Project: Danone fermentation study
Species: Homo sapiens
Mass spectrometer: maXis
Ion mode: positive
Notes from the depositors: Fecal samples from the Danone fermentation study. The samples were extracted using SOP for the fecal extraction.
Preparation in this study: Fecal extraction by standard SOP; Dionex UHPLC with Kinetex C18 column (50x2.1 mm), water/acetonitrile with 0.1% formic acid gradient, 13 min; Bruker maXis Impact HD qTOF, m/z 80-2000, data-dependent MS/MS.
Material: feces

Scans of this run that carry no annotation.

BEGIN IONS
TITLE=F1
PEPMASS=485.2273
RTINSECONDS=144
180.1006 35
182.1133 16
225.1098 7
295.1520 11
357.1009 9
405.2135 8
423.2286 100
424.2271 21
483.2693 11
485.2312 40
END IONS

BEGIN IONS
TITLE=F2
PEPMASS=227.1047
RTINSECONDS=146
105.0337 12
149.0575 37
153.0885 14
157.0598 15
183.0792 35
189.1255 12
195.1602 14
205.0927 15
209.1507 15
227.1046 100
END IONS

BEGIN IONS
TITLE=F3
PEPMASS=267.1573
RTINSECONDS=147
129.0255 3
165.0941 3
191.1074 5
193.1339 5
216.0463 3
227.1524 4
249.1543 5
250.1270 4
260.0735 4
267.1560 100
END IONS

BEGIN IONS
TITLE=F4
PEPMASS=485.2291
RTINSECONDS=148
180.1018 24
182.1193 10
295.1541 12
363.2079 14
423.2288 100
424.2343 40
439.2204 15
467.2181 45
468.2245 13
485.2289 29
END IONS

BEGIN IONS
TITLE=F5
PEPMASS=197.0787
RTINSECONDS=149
109.0709 9
112.0707 8
119.0926 11
135.1184 7
151.0316 8
152.1263 7
156.0137 9
187.0833 6
192.9342 6
197.0764 100
END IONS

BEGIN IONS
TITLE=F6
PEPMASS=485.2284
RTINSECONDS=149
180.1005 21
197.0784 10
294.1499 13
350.1974 12
423.2257 100
424.2317 25
467.2153 20
468.2189 11
483.1971 11
485.2271 16
END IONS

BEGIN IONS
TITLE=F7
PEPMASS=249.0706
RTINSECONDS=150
110.0701 7
134.0173 12
171.0732 9
171.1140 7
199.0975 8
203.1025 7
205.1568 8
215.0200 10
224.0515 9
249.0723 100
END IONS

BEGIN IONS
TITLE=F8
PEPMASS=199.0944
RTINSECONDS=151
105.0690 9
107.0846 11
133.0530 11
176.0345 11
177.0790 10
180.1633 9
181.0762 10
183.0246 10
187.0697 9
199.0942 100
END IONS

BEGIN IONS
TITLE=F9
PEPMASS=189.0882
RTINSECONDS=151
83.0842 8
88.0791 13
104.0701 8
117.0354 8
119.0072 14
142.0396 11
145.0541 12
146.9986 8
165.0323 9
189.0903 100
END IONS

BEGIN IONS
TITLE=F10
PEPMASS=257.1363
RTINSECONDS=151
95.0141 7
100.1122 8
105.0455 8
117.0521 8
131.0532 7
164.0710 8
193.1239 7
212.1148 14
246.1230 7
257.1349 100
END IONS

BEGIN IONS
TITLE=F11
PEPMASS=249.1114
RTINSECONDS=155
120.0812 12
143.0468 9
158.0838 9
195.1002 12
203.0692 11
213.1096 12
215.0256 11
230.0772 16
231.1059 9
249.1126 100
END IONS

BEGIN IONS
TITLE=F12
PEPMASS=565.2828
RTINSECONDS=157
249.0802 9
251.1273 5
327.1115 5
337.1040 74
338.1119 10
461.6560 5
563.1385 12
563.2045 10
563.2554 8
565.2855 100
END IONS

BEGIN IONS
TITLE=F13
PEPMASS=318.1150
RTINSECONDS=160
85.0272 16
106.0382 24
149.0587 91
150.0607 100
151.0669 19
227.0577 12
243.0492 13
243.0876 15
287.1089 35
318.1156 28
END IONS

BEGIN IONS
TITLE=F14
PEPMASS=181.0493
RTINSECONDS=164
93.0332 7
93.0738 7
122.0288 6
129.0222 5
150.0647 6
153.0556 6
157.0466 5
158.9665 6
159.9679 10
181.0466 100
END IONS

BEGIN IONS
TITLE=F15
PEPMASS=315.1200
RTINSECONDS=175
105.0341 12
149.0594 100
150.0436 2
150.0628 11
151.0641 1
169.0844 2
241.0823 1
301.1150 1
313.1688 2
313.2077 2
END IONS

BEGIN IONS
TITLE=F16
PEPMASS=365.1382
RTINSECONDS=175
107.0861 3
175.0795 2
218.1266 5
235.0405 2
236.1389 12
261.1236 2
321.1337 2
363.1638 3
363.2694 3
365.1365 100
END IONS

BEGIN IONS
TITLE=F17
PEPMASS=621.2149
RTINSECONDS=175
181.0479 9
298.2130 9
305.1340 19
307.1528 58
309.1619 13
365.0907 16
365.1297 10
607.7642 8
619.2676 9
621.2201 100
END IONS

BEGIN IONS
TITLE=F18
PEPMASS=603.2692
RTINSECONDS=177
181.0496 5
209.0504 4
227.0590 18
245.0696 37
263.0800 51
264.0858 4
415.1642 100
416.1683 17
417.1671 5
433.1771 4
END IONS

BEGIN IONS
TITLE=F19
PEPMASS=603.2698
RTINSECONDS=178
149.0606 7
181.0490 9
209.0488 7
227.0583 13
245.0712 42
246.0761 6
263.0810 48
365.1396 14
415.1659 100
416.1706 18
END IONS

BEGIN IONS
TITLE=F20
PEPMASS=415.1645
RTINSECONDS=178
94.9418 11
171.0317 11
203.1793 12
227.0596 21
245.0682 30
263.0793 100
281.0899 17
329.1094 11
413.2056 17
415.1611 91
END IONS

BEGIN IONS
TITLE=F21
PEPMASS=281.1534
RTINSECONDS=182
107.0478 100
133.0645 60
145.0647 11
147.0798 28
158.9991 8
161.0996 16
187.1102 36
225.0458 10
268.0955 84
281.1500 57
END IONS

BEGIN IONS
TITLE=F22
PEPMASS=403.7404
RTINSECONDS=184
89.0593 100
133.0848 85
144.0796 23
166.0913 21
177.1101 37
188.1041 31
210.1147 16
232.1361 15
395.2218 37
395.7320 15
END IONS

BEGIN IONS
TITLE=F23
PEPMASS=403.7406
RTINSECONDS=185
89.0583 100
133.0837 57
139.0737 31
166.0897 95
177.1141 51
188.1032 46
210.1201 66
395.2354 87
395.7179 52
402.2164 49
END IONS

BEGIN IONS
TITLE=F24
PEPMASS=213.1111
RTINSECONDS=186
99.0404 10
105.0355 16
121.1030 11
137.0995 12
149.0567 10
160.0957 14
188.9911 12
194.1096 11
195.1026 13
213.1098 100
END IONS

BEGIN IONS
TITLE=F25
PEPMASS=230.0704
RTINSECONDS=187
105.0335 61
106.0372 10
149.0599 22
150.0632 24
179.0027 14
197.0129 21
207.0544 9
215.0231 33
225.0649 8
230.0698 100
END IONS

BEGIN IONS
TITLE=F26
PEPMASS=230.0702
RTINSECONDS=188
105.0330 48
106.0372 7
149.0590 18
150.0633 18
163.0273 8
179.0014 13
197.0128 17
215.0229 27
225.0633 6
230.0703 100
END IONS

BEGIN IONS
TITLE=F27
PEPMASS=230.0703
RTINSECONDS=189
105.0333 57
106.0361 7
149.0595 16
150.0620 23
179.0017 12
197.0119 20
207.0560 7
215.0218 32
225.0644 7
230.0698 100
END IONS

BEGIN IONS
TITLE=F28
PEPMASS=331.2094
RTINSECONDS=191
105.0334 5
149.0593 100
150.0628 4
185.1204 3
226.0889 3
230.0678 5
285.0602 2
329.1533 4
329.1974 6
331.2088 89
END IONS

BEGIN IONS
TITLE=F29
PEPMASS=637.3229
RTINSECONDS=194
211.1203 9
285.1559 8
343.1664 41
344.1709 100
345.1802 21
351.1945 8
469.2608 8
470.2608 9
634.3459 13
637.3231 84
END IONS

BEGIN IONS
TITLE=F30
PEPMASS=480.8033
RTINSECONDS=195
89.0598 100
133.0870 50
166.0895 31
177.1125 66
188.1048 23
210.1179 19
221.1403 20
232.1277 20
233.0764 14
276.1553 15
END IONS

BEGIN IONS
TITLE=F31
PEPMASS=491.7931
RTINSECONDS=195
89.0602 100
133.0841 56
166.0900 31
177.1124 36
232.1289 35
267.1460 17
283.1627 18
480.8315 23
483.2829 53
483.8023 17
END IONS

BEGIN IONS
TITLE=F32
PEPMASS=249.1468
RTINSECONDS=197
161.1020 10
171.0393 6
190.0902 7
207.0980 7
207.1227 5
216.1366 5
218.1022 6
223.1279 6
230.8968 7
249.1470 100
END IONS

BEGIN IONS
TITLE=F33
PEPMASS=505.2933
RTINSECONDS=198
89.0595 100
133.0866 63
144.0781 25
177.1096 28
188.1020 44
199.1266 16
221.1395 26
232.1308 14
243.1530 12
254.1476 17
END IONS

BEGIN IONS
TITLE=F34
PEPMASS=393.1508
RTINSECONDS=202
161.2025 7
167.0666 7
188.0994 7
209.1512 13
262.0726 7
277.0735 12
313.1245 8
391.1857 15
391.2229 11
393.1535 100
END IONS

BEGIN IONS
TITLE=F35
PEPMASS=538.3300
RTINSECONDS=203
87.0437 21
89.0605 100
133.0874 79
146.0930 19
155.1004 23
177.1115 97
199.1253 33
221.1342 29
239.1418 19
243.1556 17
END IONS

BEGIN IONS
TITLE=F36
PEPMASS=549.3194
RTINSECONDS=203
89.0599 17
133.0868 17
177.1121 7
188.1032 10
210.1174 7
221.1382 4
233.0750 9
337.1047 100
338.1080 20
549.3157 5
END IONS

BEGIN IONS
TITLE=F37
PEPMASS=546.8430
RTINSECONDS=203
133.0866 11
166.0893 3
177.1140 6
188.1026 4
221.1411 7
233.0765 12
337.1039 100
338.1075 24
544.2958 6
545.2904 4
END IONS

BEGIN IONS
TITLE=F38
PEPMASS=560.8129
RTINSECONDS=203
89.0592 27
133.0849 20
144.0787 20
177.1143 25
232.1285 18
337.1074 47
549.8231 25
557.8035 17
558.2996 24
560.8146 100
END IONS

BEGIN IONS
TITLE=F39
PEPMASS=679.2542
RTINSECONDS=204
163.0758 4
335.1824 4
337.1061 40
338.1088 4
365.1348 100
365.2278 4
366.1353 16
367.1373 4
401.2232 4
677.3733 4
END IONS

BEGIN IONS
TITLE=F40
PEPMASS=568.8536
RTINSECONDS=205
89.0595 99
133.0844 100
177.1129 43
184.0735 43
221.1398 34
232.1257 29
243.1488 41
254.1452 31
337.1045 36
567.2992 31
END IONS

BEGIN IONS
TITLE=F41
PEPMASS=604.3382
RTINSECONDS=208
89.0575 27
133.0851 38
177.1123 33
337.1041 22
365.1335 19
593.3435 20
593.8435 19
601.8632 26
602.3408 14
604.3352 100
END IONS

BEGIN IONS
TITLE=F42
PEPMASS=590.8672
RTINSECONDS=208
89.0586 14
211.1202 12
285.1620 26
337.1084 16
343.1634 97
344.1707 100
345.1791 21
468.2486 20
469.2563 23
588.3143 17
END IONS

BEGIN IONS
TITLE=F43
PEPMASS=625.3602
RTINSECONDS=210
89.0602 24
133.0865 60
177.1111 27
343.1683 28
344.1706 26
468.2576 74
593.3359 79
594.3321 37
623.3514 29
625.3640 100
END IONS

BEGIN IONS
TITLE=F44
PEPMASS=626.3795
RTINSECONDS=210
89.0589 59
133.0866 100
151.0383 29
177.1102 61
199.1240 27
221.1419 25
281.1510 27
344.1740 26
468.2457 31
593.3399 28
END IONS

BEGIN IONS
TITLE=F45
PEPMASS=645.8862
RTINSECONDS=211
89.0603 40
133.0847 27
149.0595 54
337.1048 81
611.3360 14
626.3248 16
637.3703 21
643.4298 31
644.3079 16
645.8864 100
END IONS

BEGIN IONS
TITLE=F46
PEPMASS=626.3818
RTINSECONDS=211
89.0584 14
107.0471 14
151.0389 100
175.0976 8
177.1074 10
221.1388 9
281.1537 12
295.0896 10
313.0907 23
337.1049 7
END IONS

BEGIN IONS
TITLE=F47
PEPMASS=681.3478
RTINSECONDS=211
126.0919 8
337.1053 50
359.2006 9
365.1366 100
366.1387 14
484.2828 12
485.2795 9
609.3662 18
610.3701 10
681.3552 28
END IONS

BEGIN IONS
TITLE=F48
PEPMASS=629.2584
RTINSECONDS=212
89.0602 13
107.0482 13
151.0400 100
152.0406 10
169.0500 9
177.1152 10
281.1563 9
305.1775 11
313.0938 33
348.1183 10
END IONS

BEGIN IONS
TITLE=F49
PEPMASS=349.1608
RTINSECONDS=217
99.0829 6
113.0618 7
154.0804 6
205.1539 5
222.1109 5
229.0708 6
273.1257 6
312.1722 5
347.1807 8
349.1606 100
END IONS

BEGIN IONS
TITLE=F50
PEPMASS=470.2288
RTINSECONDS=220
162.0964 4
261.1053 5
317.1534 5
345.0970 6
345.1442 100
346.1484 22
347.1613 6
467.2953 5
468.2208 6
470.2267 71
END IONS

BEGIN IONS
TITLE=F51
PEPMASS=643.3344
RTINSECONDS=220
126.0906 17
329.1466 17
337.1019 18
347.1582 36
375.1559 21
482.2264 19
500.2412 63
501.2419 19
518.2541 20
643.3359 100
END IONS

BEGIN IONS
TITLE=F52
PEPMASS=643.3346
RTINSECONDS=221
149.0563 21
315.1164 16
329.1500 22
335.1821 26
347.1541 32
365.1670 22
500.2339 31
518.2460 28
641.3251 18
643.3334 100
END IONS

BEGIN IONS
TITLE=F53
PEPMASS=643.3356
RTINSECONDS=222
149.0639 19
315.1333 38
333.0967 21
335.1785 15
347.1592 55
357.1598 18
365.1685 24
500.2408 67
518.2554 58
643.3308 100
END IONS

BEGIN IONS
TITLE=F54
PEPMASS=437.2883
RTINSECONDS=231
123.0816 17
126.0906 24
130.0681 23
272.1622 12
399.2935 12
428.2415 16
435.1916 16
435.2337 35
435.2709 32
437.2859 100
END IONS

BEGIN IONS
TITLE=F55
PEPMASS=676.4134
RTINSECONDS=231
217.1363 6
278.0964 5
337.1038 73
338.1049 11
361.1649 6
365.1361 100
365.1906 7
366.1398 16
425.2369 6
676.4118 12
END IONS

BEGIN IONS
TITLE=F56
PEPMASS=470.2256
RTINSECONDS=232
233.0800 34
234.0852 5
251.1229 5
261.1079 100
262.1153 18
301.1549 56
302.1638 11
467.2651 7
468.2666 4
470.2231 16
END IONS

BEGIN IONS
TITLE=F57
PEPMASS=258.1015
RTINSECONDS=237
105.0330 17
160.9940 8
163.0754 16
164.0781 17
179.0007 20
197.0122 29
197.0834 18
206.0900 14
215.0222 45
258.1022 100
END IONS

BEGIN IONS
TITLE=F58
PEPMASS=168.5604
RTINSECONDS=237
97.0004 5
105.0327 100
112.9917 6
114.9926 5
149.0111 9
151.1140 6
157.0167 5
157.0484 19
158.0585 7
166.0543 37
END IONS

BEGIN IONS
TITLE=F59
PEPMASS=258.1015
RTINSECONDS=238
105.0336 19
163.0754 16
164.0784 14
179.0012 17
197.0114 26
197.0840 21
206.0869 15
209.0644 6
215.0232 39
258.1018 100
END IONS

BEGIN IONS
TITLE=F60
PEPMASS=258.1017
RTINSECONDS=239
105.0325 14
117.0914 10
163.0748 23
164.0784 20
179.0027 17
197.0126 29
197.0823 25
206.0894 16
215.0230 38
258.1021 100
END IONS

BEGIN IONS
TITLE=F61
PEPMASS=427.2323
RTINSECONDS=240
105.0347 9
135.1200 10
211.0933 9
213.1500 15
310.1128 12
325.1217 9
405.0246 9
425.2123 13
425.2383 14
427.2344 100
END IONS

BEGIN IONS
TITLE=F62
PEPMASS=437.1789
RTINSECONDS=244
124.0390 9
145.1093 8
199.1223 8
315.2048 100
377.1647 16
378.2309 10
417.2422 8
435.2436 30
435.2698 39
437.1802 95
END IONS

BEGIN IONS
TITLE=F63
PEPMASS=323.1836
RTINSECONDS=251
155.1074 7
166.0850 5
172.1268 7
175.1104 5
197.0209 7
215.0213 11
289.2104 6
305.7258 6
321.1724 6
323.1844 100
END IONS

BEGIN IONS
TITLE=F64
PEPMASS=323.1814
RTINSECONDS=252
149.0596 7
169.0854 11
183.1425 6
215.0224 11
247.0788 7
269.1206 6
275.1149 6
290.1562 9
299.1419 6
323.1819 100
END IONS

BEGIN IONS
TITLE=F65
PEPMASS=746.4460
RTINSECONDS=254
175.1143 14
262.9223 16
337.1011 14
431.2461 15
433.2260 25
496.2755 15
509.2294 22
621.3673 22
709.3928 17
746.4511 100
END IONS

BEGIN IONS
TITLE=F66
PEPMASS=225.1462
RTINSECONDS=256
105.0323 11
131.9757 11
167.0897 11
192.0826 11
193.0992 19
197.0066 11
202.1061 47
203.1110 22
211.1100 18
225.1463 100
END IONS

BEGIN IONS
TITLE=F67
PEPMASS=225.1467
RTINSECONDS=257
108.0886 8
139.1126 7
149.0202 7
193.1054 13
208.0453 7
209.1542 7
209.8286 8
211.0077 10
211.1043 7
225.1442 100
END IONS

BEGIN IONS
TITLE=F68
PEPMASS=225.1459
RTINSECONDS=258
100.9946 9
123.0797 11
131.0221 8
151.1101 8
192.0019 12
193.0937 11
195.0424 8
202.1067 17
212.0929 9
225.1439 100
END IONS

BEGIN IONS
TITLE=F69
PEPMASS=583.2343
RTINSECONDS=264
143.0838 9
144.0863 6
201.1328 6
261.1456 8
365.1421 7
463.1944 14
523.2155 18
524.2234 11
581.3680 11
583.2391 100
END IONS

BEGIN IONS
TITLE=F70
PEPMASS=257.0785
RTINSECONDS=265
149.0579 9
163.0278 7
163.0733 43
164.0739 6
191.0862 7
196.1339 7
199.1778 6
204.0181 6
213.0467 6
257.0781 100
END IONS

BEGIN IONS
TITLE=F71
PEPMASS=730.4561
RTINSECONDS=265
166.0816 13
168.1143 9
195.1172 9
197.1064 10
313.1940 10
480.2879 24
605.3334 11
605.3715 29
607.3766 10
730.4543 100
END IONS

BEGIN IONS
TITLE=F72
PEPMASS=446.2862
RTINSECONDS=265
133.0660 100
149.0577 67
151.1106 27
163.0760 53
229.0705 40
233.0732 52
299.1518 26
383.2865 26
389.2086 32
413.2624 28
END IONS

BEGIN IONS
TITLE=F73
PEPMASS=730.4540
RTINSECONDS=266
293.1115 10
313.1911 15
406.2525 11
480.2813 18
605.3719 16
606.3691 11
728.3037 10
728.3859 13
728.4453 18
730.4482 100
END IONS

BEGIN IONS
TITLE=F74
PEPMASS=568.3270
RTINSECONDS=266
115.0730 16
121.0993 12
133.0982 17
180.1011 14
390.1636 13
547.6770 16
565.3643 43
566.3311 16
566.3650 15
568.3306 100
END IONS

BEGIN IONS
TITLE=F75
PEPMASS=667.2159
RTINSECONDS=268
335.2254 1
337.1051 53
338.1091 13
339.1115 1
340.1159 1
353.0992 100
354.1023 22
355.1082 3
417.1289 2
665.3716 2
END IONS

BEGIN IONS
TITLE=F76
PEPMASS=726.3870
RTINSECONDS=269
150.0916 13
309.1222 19
343.1664 20
386.1879 10
416.1982 29
601.2988 32
711.3893 11
723.4579 14
724.3739 17
726.3849 100
END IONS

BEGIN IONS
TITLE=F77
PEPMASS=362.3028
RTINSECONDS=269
105.0275 9
119.0846 25
121.1032 10
163.0742 100
164.0796 28
222.1194 11
242.0705 9
242.2185 8
245.2401 9
362.3039 65
END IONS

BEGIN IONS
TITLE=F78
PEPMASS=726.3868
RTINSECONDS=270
263.1182 6
343.1631 12
344.1734 11
416.1933 11
458.2044 8
541.2816 16
542.2817 8
583.2955 11
601.3083 15
726.3860 100
END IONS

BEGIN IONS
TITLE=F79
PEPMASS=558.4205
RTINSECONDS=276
117.0918 56
175.1339 37
201.1330 15
227.1252 18
230.9881 14
337.1067 61
541.4108 42
542.3970 23
543.3905 16
558.4224 100
END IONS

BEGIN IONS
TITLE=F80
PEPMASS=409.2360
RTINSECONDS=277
145.1015 9
155.1098 9
157.1016 5
267.1612 6
268.2087 6
369.2486 6
376.3100 5
407.2325 9
407.3321 7
409.2378 100
END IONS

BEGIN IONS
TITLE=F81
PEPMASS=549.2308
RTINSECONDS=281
149.0163 4
173.0828 4
182.2121 4
233.0758 17
261.1110 6
337.1045 100
338.1106 17
338.6632 4
528.0079 5
547.3609 9
END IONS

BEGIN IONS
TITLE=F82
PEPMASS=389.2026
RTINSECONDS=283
154.0031 16
182.0327 16
210.0612 30
219.0468 23
237.0668 11
238.0979 52
266.1293 100
321.1188 12
369.2515 11
387.2552 22
END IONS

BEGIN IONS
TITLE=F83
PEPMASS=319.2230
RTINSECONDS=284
90.9751 6
129.0574 6
149.0077 5
152.0617 5
159.1216 6
195.1319 5
209.1494 7
293.0887 6
317.1847 6
319.2258 100
END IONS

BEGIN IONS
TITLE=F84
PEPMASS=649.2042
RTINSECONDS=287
149.0602 3
169.1065 1
335.0882 14
336.0932 5
337.1053 100
337.2404 3
338.1072 18
339.1092 2
528.2402 2
647.3464 2
END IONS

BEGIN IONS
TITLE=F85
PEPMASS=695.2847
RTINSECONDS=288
141.0687 7
169.1017 9
253.1578 12
381.2190 6
455.2007 13
599.2762 10
635.2747 18
636.2548 7
692.3602 7
695.2904 100
END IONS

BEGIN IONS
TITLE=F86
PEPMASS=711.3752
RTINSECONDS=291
337.1060 21
365.1360 37
366.1370 27
401.1849 35
443.1952 42
461.2086 39
586.2914 46
587.2933 22
709.4328 20
711.3824 100
END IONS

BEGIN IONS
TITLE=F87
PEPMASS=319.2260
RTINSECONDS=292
109.0996 11
111.1159 12
122.1077 10
143.0384 10
155.0798 10
253.1429 9
281.2447 9
282.0860 10
317.2090 14
319.2224 100
END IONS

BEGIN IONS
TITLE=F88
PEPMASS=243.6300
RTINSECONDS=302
101.0634 51
123.1133 48
124.0851 43
141.0233 46
195.1362 45
223.0930 46
231.0676 42
232.0985 77
232.1314 100
241.1250 43
END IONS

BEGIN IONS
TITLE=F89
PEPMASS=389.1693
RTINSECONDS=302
145.0994 10
147.1164 14
199.1491 10
213.1618 10
325.2520 45
326.2579 10
353.2485 14
371.2583 100
372.2599 23
389.1685 24
END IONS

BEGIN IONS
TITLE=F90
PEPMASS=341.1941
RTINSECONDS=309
105.0333 25
163.0750 100
182.0476 6
293.1713 8
297.0313 6
322.7558 6
330.1950 6
339.1148 15
339.1539 6
341.1928 90
END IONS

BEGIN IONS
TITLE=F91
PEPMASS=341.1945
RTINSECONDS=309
105.0338 9
163.0750 48
164.0790 8
179.9272 3
216.9843 3
286.1025 3
316.0409 3
320.2287 3
339.1077 11
341.1931 100
END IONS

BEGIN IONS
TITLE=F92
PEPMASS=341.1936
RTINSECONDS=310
105.0335 8
163.0751 35
164.0791 2
181.0853 2
285.1351 3
286.1364 3
339.1131 14
339.1743 3
339.2146 2
341.1939 100
END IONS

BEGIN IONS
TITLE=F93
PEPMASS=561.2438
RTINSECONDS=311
187.0516 11
261.1076 11
337.1039 15
345.2111 9
381.1755 19
451.2332 10
505.2257 13
545.3970 10
559.3271 29
561.2441 100
END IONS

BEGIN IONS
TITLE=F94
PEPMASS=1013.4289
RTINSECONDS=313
167.0862 10
195.1172 10
205.1039 10
773.3221 9
833.3613 19
905.7672 9
953.4008 21
954.3995 16
955.4256 10
1013.4263 100
END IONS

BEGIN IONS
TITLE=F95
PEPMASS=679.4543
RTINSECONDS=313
335.2221 5
337.1046 47
338.1093 12
339.1120 5
363.1206 7
365.1341 100
366.1411 37
367.1444 7
367.2030 4
679.4614 89
END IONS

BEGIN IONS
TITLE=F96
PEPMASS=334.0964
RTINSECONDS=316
105.0329 8
149.0594 100
150.0627 14
151.0653 1
197.0118 1
215.0228 1
334.0965 13
END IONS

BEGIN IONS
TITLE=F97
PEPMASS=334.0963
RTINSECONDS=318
105.0333 11
149.0592 100
150.0628 13
151.0642 1
179.0018 2
197.0111 3
215.0231 4
334.0963 24
END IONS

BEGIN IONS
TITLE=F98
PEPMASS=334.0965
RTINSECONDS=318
105.0333 12
149.0594 100
150.0628 14
151.0647 1
179.0010 2
197.0127 3
215.0225 4
285.0654 1
334.0974 26
END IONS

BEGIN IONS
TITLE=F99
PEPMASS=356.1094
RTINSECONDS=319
105.0335 22
133.0921 2
149.0589 100
197.0098 6
215.0162 5
267.0529 4
311.0852 4
319.2292 4
337.2327 2
356.1091 48
END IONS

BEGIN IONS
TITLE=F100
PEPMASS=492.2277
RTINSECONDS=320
105.0330 10
149.0596 19
160.9915 3
197.0129 5
215.0218 6
334.0967 100
335.1000 9
336.0961 3
371.0783 4
475.1072 8
END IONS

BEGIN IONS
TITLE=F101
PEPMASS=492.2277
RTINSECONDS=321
105.0330 8
149.0590 20
160.9907 3
179.0013 4
197.0124 6
215.0222 5
334.0962 100
335.0986 8
336.0959 3
475.1090 8
END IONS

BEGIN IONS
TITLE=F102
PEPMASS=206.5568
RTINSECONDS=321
105.0321 100
117.8345 8
148.0871 13
165.1106 12
177.0105 8
178.9974 21
195.0483 18
197.0120 52
197.1071 10
198.0162 9
END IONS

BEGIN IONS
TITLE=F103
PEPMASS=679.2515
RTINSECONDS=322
245.2210 2
273.1734 2
337.1039 47
338.1072 11
363.1179 2
365.1353 100
366.1389 30
367.1480 3
386.1934 2
677.4406 6
END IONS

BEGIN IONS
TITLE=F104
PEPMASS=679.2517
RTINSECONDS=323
163.0758 3
337.1049 61
338.1100 10
339.1165 2
363.1199 2
365.0714 3
365.1359 100
366.1387 22
367.1480 2
677.4357 5
END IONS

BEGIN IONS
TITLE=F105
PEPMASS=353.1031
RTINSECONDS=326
97.0966 1
128.0686 2
149.0628 3
163.0742 2
212.0889 2
233.0779 100
234.0816 9
235.0885 3
251.1276 1
351.0822 2
END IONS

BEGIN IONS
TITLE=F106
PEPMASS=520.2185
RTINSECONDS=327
99.0485 5
149.0592 100
150.0641 17
184.0722 47
193.0842 12
293.1019 43
503.2018 6
517.3220 5
518.3815 8
520.2124 5
END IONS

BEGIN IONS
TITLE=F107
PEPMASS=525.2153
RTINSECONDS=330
125.0945 28
149.0570 51
163.0778 43
185.0542 31
261.1067 27
262.1115 45
285.0650 32
305.1003 100
403.1984 37
523.3683 31
END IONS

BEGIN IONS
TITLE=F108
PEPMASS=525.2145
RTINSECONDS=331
139.0719 5
149.0586 4
157.0850 4
253.1375 3
269.2245 3
287.0898 4
305.0994 14
409.1288 9
523.3165 4
525.2068 100
END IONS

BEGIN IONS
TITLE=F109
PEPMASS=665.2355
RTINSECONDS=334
337.1036 47
337.2437 1
338.1065 11
339.1055 2
339.1844 1
351.1203 100
352.1231 21
353.1237 3
663.4230 1
END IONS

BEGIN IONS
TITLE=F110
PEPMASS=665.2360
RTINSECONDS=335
337.1042 71
338.1092 15
339.1051 2
351.1200 100
352.1224 22
353.1278 3
663.3126 2
END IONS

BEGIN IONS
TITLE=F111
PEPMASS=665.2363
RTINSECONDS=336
335.1242 2
337.0352 2
337.1053 85
338.1068 15
339.1140 3
351.1210 100
352.1229 24
353.1263 4
END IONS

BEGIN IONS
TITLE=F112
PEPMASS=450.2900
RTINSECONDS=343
166.0548 11
194.0529 18
212.0591 13
239.2366 44
313.2748 24
326.2696 100
327.2753 37
405.1659 14
448.2832 11
450.2868 18
END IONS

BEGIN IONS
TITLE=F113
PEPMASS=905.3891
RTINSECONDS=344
119.0800 11
195.1433 12
209.1288 23
291.1169 13
348.1589 14
665.2472 12
785.3464 12
845.3800 18
903.5491 11
905.3907 100
END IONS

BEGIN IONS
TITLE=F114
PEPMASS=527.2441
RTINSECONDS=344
109.1029 19
193.1594 17
267.1363 13
271.1349 13
337.1747 16
511.3818 15
525.1677 17
525.3276 16
525.4091 12
527.2409 100
END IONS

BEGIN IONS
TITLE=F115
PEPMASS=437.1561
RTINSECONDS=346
95.0891 8
141.0909 18
208.1132 11
221.0495 8
307.2688 8
341.2058 10
417.3369 8
434.3316 8
435.2974 14
437.1556 100
END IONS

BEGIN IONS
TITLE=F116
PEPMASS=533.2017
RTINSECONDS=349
105.0332 15
163.0746 13
164.0779 2
179.0015 3
197.0110 3
215.0226 3
362.1282 100
363.1306 10
503.1363 21
504.1393 6
END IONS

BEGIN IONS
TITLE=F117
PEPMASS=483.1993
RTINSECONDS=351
233.0788 8
313.2746 7
339.2881 23
340.2925 13
462.3026 6
480.2039 8
480.3075 9
481.2181 19
481.3118 9
483.1982 100
END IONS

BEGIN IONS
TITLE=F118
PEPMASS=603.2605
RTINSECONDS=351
163.0734 7
261.0640 6
261.1095 86
262.1147 16
365.0790 6
365.1354 100
366.1396 32
367.1453 6
442.2227 4
598.0261 5
END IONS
